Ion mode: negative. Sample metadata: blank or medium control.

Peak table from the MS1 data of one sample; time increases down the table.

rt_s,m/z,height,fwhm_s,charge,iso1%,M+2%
1432,129.091,2.2e6,85,1,8,-
1432,222.041,7.5e5,8,-,-,-
1432,141.936,5.1e5,79,-,-,-
1432,111.936,4.2e5,79,-,-,-
1432,144.110,3.7e5,81,-,-,-
1432,225.004,2.1e5,49,-,-,-
1432,347.046,1.8e5,44,-,-,-
1432,278.998,1.7e5,18,-,-,-
1434,135.944,3.3e7,166,-,-,-
1434,91.021,9.9e5,79,-,-,-
1434,124.994,8.4e5,10,-,-,-
1434,185.153,4.9e5,91,-,-,-
1434,182.987,4.0e5,93,-,-,-
1434,303.026,3.5e5,47,-,-,-
1434,165.351,2.8e5,16,-,-,-
1434,153.019,2.7e5,49,-,-,-
1434,113.059,2.0e5,136,-,-,-
1434,245.513,1.8e5,24,-,-,-
1436,101.059,6.0e6,38,1,6,-
1436,151.998,5.6e6,16,2,13,-
1436,234.004,4.0e6,22,1,11,-
1436,305.005,3.6e6,28,1,14,-
1436,171.137,1.5e6,115,-,-,-
1436,125.002,6.8e5,65,-,-,-
1436,137.011,3.6e5,85,-,-,-
1436,181.024,2.0e5,26,-,-,-
1436,228.999,1.9e5,53,-,-,-
1438,277.994,1.6e6,22,-,-,-
1438,261.016,7.5e5,33,-,-,-
1438,328.021,6.9e5,29,-,-,-
1438,164.016,2.1e5,37,-,-,-
1440,222.041,3.6e6,8,-,-,-
1440,127.075,2.5e5,67,-,-,-
1440,163.506,2.3e5,39,-,-,-
1440,106.040,1.8e5,12,-,-,-
1440,151.008,1.8e5,18,-,-,-
1440,239.139,1.8e5,49,-,-,-
1441,115.075,6.2e6,67,-,-,-
1441,109.940,1.2e6,20,-,-,-
1441,244.037,5.7e5,27,1,19,-
1441,136.941,4.3e5,112,-,-,-
1441,161.017,3.3e5,31,-,-,-
1441,141.091,2.6e5,96,-,-,-
1441,142.003,1.7e5,55,-,-,-
1443,149.987,4.6e5,13,-,-,-
1443,161.679,3.4e5,20,-,-,-
1443,199.133,1.8e5,100,-,-,-
1445,102.008,4.5e5,47,-,-,-
1445,178.014,3.3e5,51,-,-,-
1445,253.011,2.6e5,28,-,-,-
1445,175.512,1.6e5,93,-,-,-
1447,243.023,7.9e5,14,2,21,-
1447,158.125,7.2e5,97,-,-,-
1447,393.058,2.6e5,20,-,-,-
1447,293.053,2.2e5,34,-,-,-
1447,269.211,2.2e5,21,-,-,-
1447,351.027,1.7e5,26,-,-,-
1449,124.993,7.8e5,43,-,-,-
1449,181.026,2.9e5,12,-,-,-
1449,228.204,1.9e5,81,-,-,-
1451,222.041,1.1e6,8,-,-,-
1451,157.932,2.1e5,51,-,-,-
1453,116.078,4.1e5,53,-,-,-
1455,136.998,5.1e6,75,-,-,-
1455,87.044,3.0e6,97,-,-,-
1455,193.512,7.2e5,22,-,-,-
1455,388.032,5.0e5,20,-,-,-
1457,155.106,2.1e5,31,-,-,-
1459,85.028,6.7e5,102,-,-,-
1459,135.948,2.1e5,39,-,-,-
1459,95.979,2.0e5,89,-,-,-
1459,92.024,2.0e5,28,-,-,-
1459,136.019,1.9e5,28,-,-,-
1459,281.267,1.8e5,20,-,-,-
1461,138.939,5.6e5,130,-,-,-
1461,135.044,2.8e5,85,-,-,-
1461,410.057,2.1e5,31,-,-,-
1463,73.028,8.3e5,71,-,-,-
1463,106.040,5.5e5,16,-,-,-
1463,169.086,3.5e5,86,-,-,-
1463,264.034,1.7e5,22,-,-,-
1465,124.993,9.5e5,35,-,-,-
1465,109.940,8.5e5,17,-,-,-
1465,149.987,5.1e5,41,-,-,-
1465,248.079,4.7e5,71,2,36,-
1465,208.015,3.8e5,105,-,-,-
1465,164.002,2.8e5,189,-,-,-
1465,171.012,2.7e5,69,-,-,-
1465,136.008,2.1e5,49,-,-,-
1467,409.053,8.5e5,39,-,-,-
1469,121.028,2.4e6,120,-,-,-
1469,137.011,3.7e5,6,-,-,-
1469,390.048,1.7e5,138,-,-,-
1471,155.509,2.4e5,33,-,-,-
1471,265.147,2.0e5,170,-,-,-
1471,204.515,2.0e5,23,-,-,-
1471,124.960,1.8e5,87,-,-,-
1471,182.010,1.8e5,34,-,-,-
1471,93.033,1.7e5,51,-,-,-
1475,142.014,1.8e5,24,-,-,-
